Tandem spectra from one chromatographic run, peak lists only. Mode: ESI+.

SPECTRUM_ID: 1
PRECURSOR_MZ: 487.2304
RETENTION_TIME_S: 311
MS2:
- 147.0199 -> 138
- 147.1189 -> 59
- 159.0221 -> 27
- 165.0309 -> 115
- 177.0916 -> 22
- 228.9996 -> 42
- 305.0331 -> 66
- 361.0981 -> 60
- 403.3574 -> 21
- 417.1581 -> 999
- 419.2136 -> 22
- 419.3470 -> 36
- 429.3699 -> 83
- 461.3946 -> 129
- 487.2365 -> 582
END

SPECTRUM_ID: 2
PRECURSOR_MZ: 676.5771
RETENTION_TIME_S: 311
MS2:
- 124.9999 -> 22
- 184.0733 -> 999
- 185.0762 -> 219
- 658.5336 -> 35
- 674.3811 -> 23
END

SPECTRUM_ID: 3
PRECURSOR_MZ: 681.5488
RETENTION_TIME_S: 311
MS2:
- 125.0004 -> 25
- 184.0739 -> 999
- 185.0765 -> 189
- 498.4845 -> 55
- 616.1733 -> 20
- 621.3060 -> 34
- 622.4752 -> 108
- 658.5327 -> 37
- 676.5452 -> 612
- 681.5519 -> 470
END

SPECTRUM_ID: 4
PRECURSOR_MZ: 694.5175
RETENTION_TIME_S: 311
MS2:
- 184.0740 -> 51
- 185.0767 -> 21
- 280.2604 -> 43
- 468.4754 -> 22
- 474.4654 -> 100
- 492.4774 -> 172
- 493.4834 -> 21
- 498.4844 -> 219
- 509.1787 -> 38
- 579.5320 -> 218
- 621.3071 -> 36
- 622.4758 -> 415
- 654.4031 -> 33
- 658.5330 -> 30
- 676.5449 -> 498
- 681.3705 -> 68
- 681.5502 -> 999
- 694.5270 -> 77
END

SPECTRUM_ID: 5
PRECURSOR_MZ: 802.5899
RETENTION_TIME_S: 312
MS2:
- 184.0732 -> 235
- 752.5210 -> 35
- 773.5136 -> 191
- 784.5839 -> 999
- 802.5931 -> 787
END

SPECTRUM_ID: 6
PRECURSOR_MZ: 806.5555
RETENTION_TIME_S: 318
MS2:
- 184.0732 -> 150
- 222.0886 -> 8
- 354.1310 -> 8
- 540.4697 -> 25
- 541.4798 -> 20
- 550.3513 -> 14
- 569.3320 -> 9
- 606.4130 -> 7
- 623.5030 -> 21
- 650.4375 -> 23
- 661.4661 -> 25
- 664.4667 -> 42
- 665.4718 -> 33
- 665.5161 -> 7
- 690.4676 -> 9
- 693.4583 -> 49
- 723.5408 -> 69
- 724.5439 -> 117
- 747.4913 -> 41
- 748.5460 -> 22
- 788.6119 -> 8
- 796.5476 -> 330
- 803.9724 -> 7
- 806.5574 -> 999
END

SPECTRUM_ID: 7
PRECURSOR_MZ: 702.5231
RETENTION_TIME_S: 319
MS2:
- 124.9997 -> 24
- 184.0733 -> 999
- 185.0762 -> 233
- 684.5482 -> 45
- 700.3087 -> 32
END

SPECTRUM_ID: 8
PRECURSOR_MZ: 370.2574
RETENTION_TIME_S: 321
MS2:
- 118.9204 -> 20
- 162.9462 -> 39
- 172.9522 -> 22
- 180.9559 -> 50
- 184.0728 -> 34
- 198.9682 -> 63
- 216.9792 -> 144
- 258.0421 -> 43
- 262.2530 -> 106
- 352.2284 -> 39
- 352.2975 -> 20
- 352.3566 -> 999
- 353.3428 -> 27
END

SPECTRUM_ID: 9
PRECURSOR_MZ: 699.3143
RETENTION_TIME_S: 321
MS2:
- 119.0861 -> 148
- 146.9794 -> 88
- 172.9538 -> 76
- 184.0745 -> 822
- 198.9578 -> 62
- 198.9679 -> 62
- 216.9801 -> 403
- 258.0481 -> 156
- 262.2553 -> 200
- 361.2504 -> 138
- 363.1683 -> 111
- 370.2276 -> 112
- 370.2542 -> 214
- 436.1998 -> 61
- 478.2512 -> 191
- 516.4655 -> 297
- 538.4250 -> 202
- 540.4525 -> 101
- 579.5364 -> 105
- 638.4515 -> 110
- 639.3745 -> 110
- 640.4625 -> 999
- 653.4231 -> 173
- 654.4442 -> 818
- 657.1588 -> 348
- 682.3834 -> 760
- 682.4999 -> 114
- 697.5179 -> 281
END

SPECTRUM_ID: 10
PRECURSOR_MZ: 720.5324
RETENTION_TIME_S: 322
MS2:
- 184.0727 -> 472
- 185.0758 -> 75
- 262.2527 -> 106
- 280.2636 -> 138
- 313.1533 -> 53
- 361.2498 -> 49
- 364.0226 -> 105
- 370.2574 -> 304
- 370.7560 -> 48
- 390.7690 -> 54
- 500.4799 -> 999
- 501.4889 -> 114
- 516.4591 -> 79
- 518.4893 -> 956
- 519.4966 -> 177
- 579.5235 -> 54
- 621.3439 -> 620
- 621.3740 -> 70
- 636.4133 -> 55
- 640.4606 -> 67
- 640.4866 -> 81
- 650.4136 -> 118
- 654.4405 -> 164
- 680.4341 -> 372
- 691.0026 -> 65
- 699.4985 -> 204
- 699.5362 -> 479
- 718.2249 -> 55
END

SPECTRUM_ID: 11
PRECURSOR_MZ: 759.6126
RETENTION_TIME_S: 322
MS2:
- 184.0730 -> 294
- 701.5568 -> 999
- 720.5306 -> 98
- 721.0342 -> 51
END

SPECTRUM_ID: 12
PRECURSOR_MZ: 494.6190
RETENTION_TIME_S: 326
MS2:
- 279.0887 -> 21
- 331.3359 -> 72
- 340.3523 -> 27
- 349.3460 -> 165
- 366.3724 -> 999
- 413.2734 -> 33
- 453.3341 -> 61
END

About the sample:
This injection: run type: pooled QC
Project: Metabolomics Workbench ST000670 - GNPS - Exposure to high fat diets and bisphenol
